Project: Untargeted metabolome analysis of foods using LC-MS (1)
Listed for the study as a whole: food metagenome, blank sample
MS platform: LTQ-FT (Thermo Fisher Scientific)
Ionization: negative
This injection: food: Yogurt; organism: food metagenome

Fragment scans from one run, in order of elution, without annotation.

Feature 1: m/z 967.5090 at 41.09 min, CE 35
mass/charge	Rel. Int.
340.2685	0.06
469.3624	0.07
497.3505	0.06
512.4337	0.07
607.4522	0.02
611.5262	0.02
625.4887	0.08
641.5294	0.10
721.3225	0.03
740.5734	0.06
776.6237	0.06
820.4544	0.35
821.5610	0.04
838.5224	1.00
949.4692	0.36
950.5056	0.11

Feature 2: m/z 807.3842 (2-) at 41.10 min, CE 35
mass/charge	Rel. Int.
276.2374	0.09
333.3090	0.14
384.2441	0.37
385.2032	0.23
413.2119	0.11
422.4528	0.23
439.3282	0.59
440.3584	0.34
510.3510	0.29
511.3698	0.25
547.4069	1.00
548.4052	0.60
621.4103	0.10
622.4797	0.17
638.4404	0.14
639.8721	0.11
674.0991	0.08
701.5121	0.14
702.6196	0.22
743.3423	0.24
775.8040	0.09
776.5414	0.13
777.2123	0.08
779.4532	0.17
791.1163	0.08
799.0109	0.12
930.7654	0.09
1107.4822	0.10

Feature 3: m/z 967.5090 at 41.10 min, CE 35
mass/charge	Rel. Int.
340.4173	0.06
469.3712	0.10
479.4197	0.02
497.3607	0.07
512.3881	0.07
625.4673	0.06
641.4575	0.14
642.5262	0.03
721.4535	0.02
740.4614	0.07
776.5349	0.06
777.6271	0.03
820.4904	0.30
821.5023	0.17
838.5080	1.00
839.6266	0.38
949.5361	0.37
950.5385	0.28
951.6194	0.04

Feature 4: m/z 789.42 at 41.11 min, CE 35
mass/charge	Rel. Int.
436.3716	0.05
546.5477	0.08
564.3640	0.03
582.4356	0.04
624.4022	0.04
626.5327	0.10
643.4627	0.20
659.4179	0.08
660.4476	0.06
745.5082	0.05
747.5327	0.04
753.5020	0.02
754.4711	0.05
771.4915	1.00
772.5352	0.08

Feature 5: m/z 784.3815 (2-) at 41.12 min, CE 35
mass/charge	Rel. Int.
655.5539	0.07
663.8641	0.03
666.4778	0.03
674.9761	0.04
719.4326	0.84
720.1402	0.39
728.1226	1.00
729.0504	0.08
732.0186	0.06
732.8936	0.05
733.6270	0.03
746.1659	0.05
755.4586	0.02
767.7064	0.15
768.5246	0.03
775.9579	0.23
776.6163	0.13
1068.6311	0.03
1311.6370	0.03
1312.6954	0.02
1328.6577	0.03
1439.7330	0.07
1440.6835	0.03
1456.7948	0.04

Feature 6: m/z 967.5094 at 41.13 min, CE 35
mass/charge	Rel. Int.
340.3718	0.05
469.3199	0.09
479.3105	0.02
497.3900	0.05
512.3003	0.06
607.3507	0.03
611.5068	0.02
625.5231	0.07
641.5328	0.14
721.3903	0.02
740.4134	0.05
776.5220	0.06
819.8956	0.03
820.5416	0.28
821.5726	0.04
838.5578	1.00
949.5005	0.41
950.6212	0.11

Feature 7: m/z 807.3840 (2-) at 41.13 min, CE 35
mass/charge	Rel. Int.
250.2061	0.15
315.2937	0.18
384.3945	0.46
439.2766	0.82
440.3065	0.50
475.3286	0.26
481.7044	0.14
510.3735	0.18
511.2690	0.57
514.7802	0.15
547.3559	0.97
548.3739	0.60
548.9783	0.21
622.1774	0.24
634.0004	0.19
639.2823	0.11
640.6015	0.20
667.3069	0.11
679.7795	0.13
683.4493	0.11
701.2763	0.17
702.5243	0.13
724.6668	0.10
743.2805	0.50
776.2673	1.00
779.5114	0.11
799.6904	0.11
1124.5555	0.13

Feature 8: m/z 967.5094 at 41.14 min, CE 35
mass/charge	Rel. Int.
340.2668	0.06
469.3721	0.08
470.3165	0.02
497.4507	0.05
512.3933	0.06
611.5554	0.02
625.5051	0.05
626.4984	0.02
641.4652	0.12
642.5016	0.03
721.3432	0.03
740.4697	0.05
741.6097	0.02
776.5513	0.06
777.7063	0.02
820.5020	0.27
821.5099	0.14
838.5458	1.00
839.5479	0.35
949.5436	0.36
950.5439	0.25
951.5393	0.04

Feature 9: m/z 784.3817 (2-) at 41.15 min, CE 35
mass/charge	Rel. Int.
655.4266	0.05
664.0528	0.04
674.9136	0.04
675.7063	0.02
719.4158	0.84
720.1540	0.33
728.1221	1.00
729.0645	0.08
732.1045	0.06
733.1511	0.07
746.2875	0.05
754.3585	0.02
755.3502	0.03
767.4490	0.07
768.0884	0.09
776.0073	0.22
776.6225	0.10
1068.6317	0.02
1311.6218	0.03
1328.6298	0.03
1439.7238	0.05
1440.6820	0.04
1456.6631	0.03

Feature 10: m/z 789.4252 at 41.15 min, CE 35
mass/charge	Rel. Int.
436.3652	0.04
546.4872	0.08
564.3373	0.02
582.5518	0.04
624.5586	0.02
626.4028	0.11
643.4284	0.18
659.3779	0.02
660.3957	0.07
745.4461	0.11
747.4154	0.03
753.3948	0.03
754.5392	0.06
771.4930	1.00
772.4700	0.09

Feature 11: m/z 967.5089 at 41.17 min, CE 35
mass/charge	Rel. Int.
340.1976	0.07
469.3806	0.09
479.4498	0.02
497.4303	0.05
512.4470	0.06
544.1529	0.02
607.4141	0.03
611.4904	0.03
625.4470	0.06
641.3936	0.13
721.4636	0.02
740.5737	0.05
776.4870	0.06
820.4603	0.34
821.5228	0.03
838.5173	1.00
949.5041	0.40
950.6290	0.11

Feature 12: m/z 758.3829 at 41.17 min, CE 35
mass/charge	Rel. Int.
330.2954	0.03
440.2977	0.02
458.3307	0.26
653.3821	0.03
671.3996	0.29
696.4272	0.04
710.4039	0.03
714.6230	0.02
728.4484	1.00
740.4528	0.17
741.5120	0.03

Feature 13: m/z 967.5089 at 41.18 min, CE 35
mass/charge	Rel. Int.
340.3600	0.07
469.3627	0.11
470.3019	0.02
479.4220	0.03
497.4901	0.07
512.3860	0.07
513.5136	0.02
607.3715	0.03
611.4729	0.03
625.4629	0.07
641.4547	0.13
642.5114	0.03
721.4830	0.02
722.3843	0.02
740.4827	0.07
741.4826	0.02
776.5256	0.06
777.6306	0.04
820.4618	0.33
821.5073	0.16
837.9429	0.11
838.5739	1.00
839.5396	0.48
949.5137	0.38
950.5276	0.32
951.5759	0.06

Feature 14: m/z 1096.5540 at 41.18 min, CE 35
mass/charge	Rel. Int.
608.5046	0.02
641.3864	0.02
740.5087	0.03
931.4977	0.05
949.5110	0.24
967.5652	0.23
1060.5219	0.08
1078.5408	1.00
1079.5889	0.02

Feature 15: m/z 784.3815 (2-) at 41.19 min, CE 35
mass/charge	Rel. Int.
655.3842	0.04
656.0459	0.03
663.8978	0.04
666.5822	0.02
675.1645	0.07
719.4533	1.00
720.1475	0.39
723.3004	0.03
727.9523	0.82
728.5853	0.39
731.8517	0.05
732.7889	0.07
733.6513	0.04
745.9057	0.02
746.7768	0.05
754.6365	0.03
755.6003	0.04
767.4352	0.10
768.1745	0.09
776.1279	0.34
777.0443	0.03
1068.6176	0.03
1311.7001	0.04
1312.6713	0.02
1328.7451	0.03
1439.7014	0.05
1440.6666	0.02
1456.6973	0.04

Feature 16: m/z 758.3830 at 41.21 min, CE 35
mass/charge	Rel. Int.
330.3205	0.02
458.3379	0.27
653.4472	0.02
671.4369	0.34
696.5163	0.04
710.5086	0.03
714.5225	0.02
728.4028	1.00
740.3950	0.18
741.5293	0.04

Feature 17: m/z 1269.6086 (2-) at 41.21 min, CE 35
mass/charge	Rel. Int.
958.5959	0.03
1080.0242	0.03
1104.1591	0.03
1119.4258	0.05
1171.7634	0.05
1178.9633	0.03
1203.6295	0.08
1220.6085	0.10
1226.8304	0.06
1231.6763	0.18
1233.8247	0.04
1238.5200	0.19
1239.6250	0.09
1247.5720	0.04
1251.4639	0.08
1254.7983	0.06
1613.8717	0.02
1809.0193	0.03
1834.0374	0.08
1905.5153	0.04
1929.4935	1.00
1948.1764	0.02
1951.9611	0.04
1954.9020	0.02
1961.4032	0.03
1965.2806	0.03
1991.2028	0.20
1996.9086	0.03

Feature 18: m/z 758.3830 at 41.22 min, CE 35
mass/charge	Rel. Int.
330.3340	0.04
397.3400	0.02
440.2684	0.02
441.2342	0.02
458.2875	0.31
459.2748	0.12
630.4302	0.02
653.5063	0.03
671.4749	0.33
672.4695	0.22
696.4662	0.03
697.5436	0.04
710.4481	0.03
711.4778	0.04
728.4993	1.00
729.4757	0.81
740.4216	0.22
741.4456	0.17
742.4736	0.03

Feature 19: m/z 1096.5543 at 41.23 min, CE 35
mass/charge	Rel. Int.
469.3654	0.02
641.3740	0.03
740.4269	0.02
931.5085	0.04
949.5339	0.23
967.6248	0.21
1060.5105	0.04
1078.5349	1.00
1079.6150	0.03

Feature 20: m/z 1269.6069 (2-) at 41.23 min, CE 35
mass/charge	Rel. Int.
1992.5793	1.00
1993.8816	0.31

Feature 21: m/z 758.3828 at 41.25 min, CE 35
mass/charge	Rel. Int.
330.3145	0.02
397.3236	0.02
458.2925	0.23
653.3986	0.02
671.4149	0.30
696.4879	0.04
710.4893	0.02
728.4244	1.00
740.4492	0.19
741.5244	0.03

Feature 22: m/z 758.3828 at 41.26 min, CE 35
mass/charge	Rel. Int.
330.2449	0.05
440.2467	0.03
458.2928	0.30
459.3749	0.14
568.4310	0.02
653.3660	0.03
654.4199	0.03
671.4305	0.34
672.4607	0.28
696.4659	0.03
697.5637	0.03
710.4269	0.02
711.4822	0.04
728.4351	1.00
729.4481	0.85
740.5085	0.20
741.4908	0.18
742.5044	0.03

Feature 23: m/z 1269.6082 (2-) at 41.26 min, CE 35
mass/charge	Rel. Int.
569.4516	0.19
716.5092	0.10
762.6345	0.37
867.7035	0.19
956.6595	0.44
972.4818	0.14
987.5452	0.22
1085.8843	0.35
1136.7968	0.09
1207.5806	0.09
1229.8157	0.12
1238.7275	0.96
1239.4957	0.18
1251.8660	0.33
1854.3781	0.17
1885.8468	0.12
1941.5769	0.13
1947.8021	0.12
1949.0414	0.14
1952.3420	0.14
1958.6974	0.13
1961.5255	0.11
1962.6620	0.08
1964.0125	0.23
1980.5681	0.15
1984.3046	0.10
1988.0331	1.00
1993.2865	0.66

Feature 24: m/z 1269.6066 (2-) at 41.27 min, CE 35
mass/charge	Rel. Int.
460.2850	0.26
1003.5031	0.47
1108.2694	0.19
1121.4756	0.09
1184.8633	0.16
1187.8782	0.48
1230.4062	0.90
1237.4509	0.27
1239.0562	0.30
1252.0675	0.10
1596.7911	0.58
1843.6249	0.10
1855.9093	0.18
1864.7865	0.09
1883.2639	0.21
1887.4596	0.09
1946.2120	0.22
1958.6375	0.17
1964.8573	0.16
1968.1759	0.09
1970.0336	0.12
1986.1261	0.16
1988.0608	0.20
1988.9587	0.51
1990.2571	0.11
1993.4578	0.09
1996.5045	0.26
1997.4387	1.00

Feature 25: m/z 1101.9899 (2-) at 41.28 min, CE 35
mass/charge	Rel. Int.
771.4347	0.08
815.4823	0.12
895.3766	0.10
1000.2916	0.05
1007.1577	0.06
1013.1194	0.07
1014.0486	0.07
1022.2729	0.37
1023.1421	0.05
1029.2389	0.05
1031.2737	0.49
1035.2531	0.15
1036.0659	0.06
1038.0513	0.06
1044.3433	0.72
1045.0999	0.09
1053.2760	1.00
1070.9277	0.17
1071.6315	0.33
1078.3044	0.13
1080.1624	0.75
1084.3271	0.39
1085.0051	0.11
1087.2961	0.07
1290.6133	0.10
1291.5875	0.05
1308.6244	0.07
1388.6104	0.15

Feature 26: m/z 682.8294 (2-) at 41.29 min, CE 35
mass/charge	Rel. Int.
241.1732	0.16
440.4403	0.06
497.8760	0.26
554.3842	0.35
555.0470	0.04
561.8654	0.15
562.5906	0.07
563.8633	0.05
618.7071	0.03
624.4005	0.03
652.0506	0.12
665.8778	0.06
674.1746	0.29
675.0927	0.03
881.4068	0.14
882.4636	0.07
978.5398	0.19
979.6851	0.08
998.5537	0.05
999.5245	0.03
1062.5778	0.07
1063.4810	0.05
1106.5367	1.00
1107.4888	0.45
1219.5347	0.10
1220.4109	0.04
1235.3350	0.03
1236.5393	0.03

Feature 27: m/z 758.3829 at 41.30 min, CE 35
mass/charge	Rel. Int.
330.2941	0.06
397.3146	0.02
441.3743	0.02
458.2781	0.32
459.3690	0.16
653.4924	0.03
654.5443	0.02
671.4911	0.34
672.5215	0.28
696.4649	0.05
697.4830	0.03
711.5280	0.04
712.4399	0.02
714.5491	0.02
715.5829	0.02
728.4622	1.00
729.4700	0.91
740.4524	0.16
741.4537	0.22
742.4543	0.02

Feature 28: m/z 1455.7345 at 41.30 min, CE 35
mass/charge	Rel. Int.
439.2276	0.03
547.4420	0.08
593.3265	0.03
647.4578	0.03
699.4143	0.05
710.3934	0.03
761.4523	0.04
807.4589	1.00
818.4714	0.02
907.5616	0.02
924.5195	0.04
961.4779	0.02
970.5620	0.03
981.6147	0.04
1067.5862	0.96
1087.5574	0.08
1180.6472	0.16
1327.5864	0.06
1349.7058	0.19
1437.6831	0.78
1438.6671	0.31

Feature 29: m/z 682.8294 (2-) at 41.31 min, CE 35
mass/charge	Rel. Int.
241.2050	0.17
440.6163	0.06
498.0134	0.27
554.3312	0.29
555.0224	0.13
562.0449	0.18
563.1981	0.04
652.1334	0.03
661.4976	0.04
665.4342	0.04
674.2084	0.51
675.0023	0.09
881.4814	0.13
882.6550	0.08
978.5042	0.20
979.5349	0.06
998.5986	0.07
999.6725	0.04
1062.6431	0.09
1063.6698	0.05
1089.1462	0.03
1106.4470	1.00
1107.4884	0.59
1108.5098	0.17
1109.6433	0.03
1219.3944	0.10
1220.5237	0.06
1235.4436	0.04

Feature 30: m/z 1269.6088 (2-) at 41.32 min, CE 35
mass/charge	Rel. Int.
521.5730	0.21
729.7399	0.14
1138.0693	0.70
1153.7043	0.10
1171.5245	0.18
1187.6804	0.22
1193.7874	0.20
1208.0936	0.15
1210.3314	0.25
1229.4177	0.34
1237.7217	0.15
1238.6138	0.17
1239.2632	0.54
1242.6199	1.00
1251.3351	0.13
1252.8398	0.14
1254.8214	0.42
1493.0001	0.07
1643.8507	0.23
1667.8907	0.28
1926.3370	0.18
1939.2968	0.09
1952.5643	0.25
1960.8796	0.40
1974.5809	0.16
1979.9750	0.11
1990.1613	0.14
1992.5709	0.16

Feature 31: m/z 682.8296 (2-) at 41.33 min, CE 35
mass/charge	Rel. Int.
241.2033	0.19
441.0059	0.03
489.0296	0.04
497.8221	0.21
498.7208	0.04
553.1736	0.05
554.3370	0.36
555.0689	0.11
561.8787	0.14
563.3120	0.04
624.5291	0.03
652.2689	0.08
674.2503	0.33
675.0880	0.04
867.4138	0.04
881.4600	0.18
882.5919	0.07
978.4980	0.24
979.6121	0.08
995.7308	0.05
998.4144	0.09
999.7131	0.05
1062.5822	0.06
1088.8009	0.03
1106.5133	1.00
1107.5470	0.36
1219.5537	0.12
1220.5858	0.05

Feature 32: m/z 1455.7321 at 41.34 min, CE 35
mass/charge	Rel. Int.
547.3967	0.10
593.4251	0.03
647.4126	0.04
699.4056	0.05
761.5240	0.04
807.4963	1.00
818.5690	0.02
907.4821	0.02
924.5713	0.06
961.6417	0.02
970.6111	0.03
981.6193	0.03
1067.5240	0.87
1087.4495	0.04
1180.6904	0.12
1327.7638	0.06
1349.6262	0.18
1437.6567	0.76
1438.7782	0.30

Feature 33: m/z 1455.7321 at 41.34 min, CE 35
mass/charge	Rel. Int.
439.3945	0.02
547.4803	0.07
593.5039	0.03
647.4023	0.03
699.3708	0.05
710.5009	0.04
761.4382	0.05
762.5521	0.02
807.4893	1.00
808.4966	0.28
818.5447	0.03
907.4932	0.04
924.4850	0.06
925.4082	0.03
981.4740	0.04
1067.5596	0.70
1068.5546	0.38
1087.5892	0.05
1088.5692	0.04
1180.5586	0.08
1181.6586	0.05
1327.7538	0.04
1328.7854	0.03
1349.6683	0.14
1350.8188	0.11
1437.6987	0.50
1438.6748	0.62
1439.5990	0.21

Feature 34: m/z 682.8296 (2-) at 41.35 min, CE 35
mass/charge	Rel. Int.
241.1151	0.21
242.1861	0.02
440.3506	0.05
489.0100	0.04
497.9763	0.29
554.5078	0.44
555.4222	0.04
562.0724	0.13
563.2386	0.08
651.8473	0.03
665.4316	0.07
674.1956	0.53
675.0942	0.14
881.5124	0.13
882.5663	0.10
978.4702	0.19
979.5164	0.08
980.4820	0.04
996.2615	0.04
998.5228	0.08
1062.4840	0.05
1063.5598	0.03
1106.5295	1.00
1107.5417	0.55
1108.6846	0.12
1175.6609	0.02
1219.5026	0.08
1220.5084	0.07

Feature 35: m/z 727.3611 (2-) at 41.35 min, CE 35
mass/charge	Rel. Int.
403.2551	0.02
476.2582	0.03
480.5104	0.32
533.5667	0.33
537.0154	0.03
590.1401	0.06
602.1287	0.42
610.5751	0.23
647.5198	0.02
654.8952	0.42
655.5174	0.25
663.6861	0.42
665.7635	0.09
666.4053	0.04
674.6566	1.00
709.8798	0.02
710.4990	0.02
718.7910	0.35
719.6035	0.06
807.4489	0.11
808.5746	0.04
953.4915	0.03
961.6306	0.05
1067.5895	0.30
1068.6934	0.13
1087.5215	0.03
1310.6344	0.11
1311.6930	0.07

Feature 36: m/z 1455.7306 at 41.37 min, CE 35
mass/charge	Rel. Int.
536.3772	0.02
547.3655	0.07
593.3851	0.06
647.4622	0.03
655.4619	0.02
699.4615	0.03
761.4945	0.04
807.4523	1.00
818.6079	0.03
906.6803	0.02
924.4365	0.05
961.5480	0.03
970.5741	0.02
981.4401	0.04
1067.5520	0.89
1087.5588	0.05
1180.5291	0.14
1327.6479	0.04
1349.7114	0.16
1437.7052	0.72
1438.7504	0.25

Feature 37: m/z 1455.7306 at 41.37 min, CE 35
mass/charge	Rel. Int.
439.2928	0.02
547.4175	0.08
548.5303	0.02
593.3875	0.03
647.3618	0.03
699.4133	0.04
710.5430	0.03
761.4992	0.02
807.4641	1.00
808.5428	0.40
818.4227	0.03
907.5312	0.03
924.5823	0.04
925.4368	0.03
981.5986	0.04
1067.5897	0.75
1068.5701	0.48
1087.5259	0.08
1088.6466	0.02
1180.6304	0.08
1181.6985	0.07
1327.6127	0.03
1328.6157	0.03
1349.5607	0.12
1350.7617	0.13
1437.6801	0.45
1438.7363	0.71
1439.6991	0.20

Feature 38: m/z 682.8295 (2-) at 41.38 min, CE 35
mass/charge	Rel. Int.
241.1974	0.19
440.4662	0.05
497.9291	0.23
553.1291	0.03
554.4749	0.40
561.8828	0.11
562.4984	0.07
563.3627	0.04
624.4698	0.02
652.2825	0.04
665.3530	0.04
674.0117	0.15
674.6941	0.20
867.6832	0.04
881.4224	0.12
882.5583	0.06
978.5325	0.17
979.5037	0.07
998.5207	0.08
999.6213	0.04
1062.5121	0.07
1063.5903	0.03
1106.5243	1.00
1107.5950	0.43
1109.6909	0.04
1219.5389	0.08
1220.6937	0.05
1235.3558	0.04

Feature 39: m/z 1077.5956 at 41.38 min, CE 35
mass/charge	Rel. Int.
989.6183	0.17
1033.5574	1.00

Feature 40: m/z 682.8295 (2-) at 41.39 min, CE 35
mass/charge	Rel. Int.
241.2355	0.24
387.7572	0.04
440.4795	0.05
489.3599	0.04
497.9907	0.26
554.6073	0.47
555.5314	0.05
562.0146	0.14
563.0276	0.05
563.8796	0.04
652.2419	0.03
665.2496	0.04
666.0658	0.04
674.2141	0.50
675.0056	0.14
881.5552	0.16
882.5910	0.08
978.4866	0.17
979.5237	0.12
998.6119	0.04
1000.4988	0.03
1062.6768	0.08
1106.5614	1.00
1107.5917	0.51
1108.5189	0.19
1219.5052	0.11
1220.5624	0.08
1235.5465	0.05

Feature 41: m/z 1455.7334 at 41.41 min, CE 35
mass/charge	Rel. Int.
510.3053	0.03
547.4108	0.08
548.3677	0.04
593.2496	0.03
647.3750	0.04
699.3143	0.05
710.5637	0.05
761.3822	0.04
762.4418	0.03
807.4628	1.00
808.5234	0.38
906.4109	0.03
907.6707	0.03
924.4379	0.06
981.4900	0.03
1067.6064	0.75
1068.5804	0.48
1087.5481	0.10
1088.6404	0.05
1180.6354	0.10
1181.6172	0.09
1327.7271	0.03
1328.6555	0.03
1349.6738	0.15
1350.7148	0.14
1437.7010	0.51
1438.6721	0.81
1439.7850	0.24

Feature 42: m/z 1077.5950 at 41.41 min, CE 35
mass/charge	Rel. Int.
989.5938	0.17
1033.5702	1.00

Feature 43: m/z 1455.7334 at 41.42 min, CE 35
mass/charge	Rel. Int.
547.4465	0.09
548.2969	0.04
593.3389	0.03
647.4211	0.03
710.4476	0.04
762.5239	0.04
807.4731	0.61
808.4735	0.84
809.5747	0.20
819.5695	0.05
907.4476	0.03
925.3986	0.07
982.6229	0.04
1067.5289	0.39
1068.5968	0.97
1069.5679	0.24
1088.5076	0.09
1089.6401	0.03
1180.6923	0.04
1181.5944	0.13
1182.8013	0.06
1328.5283	0.10
1350.6606	0.23
1351.7322	0.09
1438.1868	0.10
1438.7903	1.00
1439.6881	0.74
1440.7611	0.25

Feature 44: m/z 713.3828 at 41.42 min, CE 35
mass/charge	Rel. Int.
323.2392	0.06
337.2650	0.03
340.3179	0.08
372.3340	0.06
451.2070	0.03
468.3116	1.00
486.3755	0.09
566.2603	0.02
582.4314	0.05
678.3585	0.03
695.3618	0.12
696.4623	0.21

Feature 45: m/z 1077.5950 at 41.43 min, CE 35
mass/charge	Rel. Int.
989.6451	0.15
990.6951	0.13
1016.5502	0.02
1033.5814	1.00
1034.5906	0.84

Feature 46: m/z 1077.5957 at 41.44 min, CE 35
mass/charge	Rel. Int.
989.7047	0.17
1033.5461	1.00

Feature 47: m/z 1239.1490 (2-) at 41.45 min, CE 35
mass/charge	Rel. Int.
1023.5497	0.18
1057.4126	0.35
1075.4492	0.58
1077.5576	0.12
1093.9980	0.19
1096.6472	0.12
1097.9333	0.52
1106.1763	0.12
1119.9590	0.09
1133.5153	0.17
1141.5439	0.09
1147.3479	0.23
1168.2197	0.83
1199.2415	0.11
1206.2897	0.31
1210.4486	0.06
1217.3047	1.00
1218.2855	0.07
1222.7900	0.25
1224.9258	0.17
1539.2181	0.08
1727.6697	0.06
1891.0077	0.07
1956.4330	0.07
1958.0768	0.08
1994.1791	0.05
1996.5858	0.45
1997.3542	0.23

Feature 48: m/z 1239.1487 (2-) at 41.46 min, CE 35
mass/charge	Rel. Int.
684.2543	0.11
896.6552	0.11
948.7463	0.11
953.9662	0.12
1051.5405	0.16
1115.2107	0.18
1124.7004	0.19
1129.6045	0.20
1149.5490	0.21
1168.3588	0.16
1190.7444	0.19
1195.4392	0.50
1198.6921	0.12
1199.5807	0.14
1209.1973	0.19
1217.7562	1.00
1219.4327	0.22
1221.7915	0.41
1224.4993	0.31
1469.8109	0.25
1470.7678	0.11
1902.7987	0.18
1940.4823	0.13
1947.5336	0.14
1948.3007	0.11
1984.4447	0.32
1987.9557	0.28
1990.2175	0.13

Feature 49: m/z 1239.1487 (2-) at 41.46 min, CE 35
mass/charge	Rel. Int.
1063.8324	0.25
1083.3707	0.13
1093.8474	0.54
1138.8298	0.16
1145.7417	1.00
1148.8505	0.25
1149.4607	0.27
1177.8252	0.46
1190.1239	0.12
1191.3488	0.13
1195.1099	0.35
1197.6821	0.42
1198.7188	0.35
1200.2720	0.17
1207.7769	0.28
1208.6716	0.09
1217.0691	0.12
1220.2587	0.08
1221.7596	0.10
1371.7698	0.16
1596.9873	0.10
1803.1918	0.13
1867.1672	0.09
1900.1746	0.11
1928.9430	0.13
1973.8787	0.12
1975.0477	0.09
1990.3322	0.23

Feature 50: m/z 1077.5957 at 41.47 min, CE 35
mass/charge	Rel. Int.
989.6221	0.13
990.6274	0.09
1033.6082	1.00
1034.5522	0.55

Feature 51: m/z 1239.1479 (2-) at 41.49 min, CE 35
mass/charge	Rel. Int.
1039.1577	0.40
1063.9154	0.29
1067.2498	0.65
1077.7717	0.14
1079.7349	0.38
1091.4921	0.10
1106.9800	1.00
1110.7351	0.30
1128.0381	0.17
1161.3737	0.17
1168.4546	0.50
1189.8099	0.20
1199.0480	0.47
1204.1404	0.95
1209.0933	0.85
1215.2080	0.36
1217.0493	0.56
1221.8690	0.23
1829.7887	0.08
1839.7507	0.18
1843.2664	0.08
1916.4265	0.20
1933.3907	0.09
1948.3458	0.10
1972.9286	0.13
1992.5383	0.11
1996.8829	0.23
1997.5065	0.12
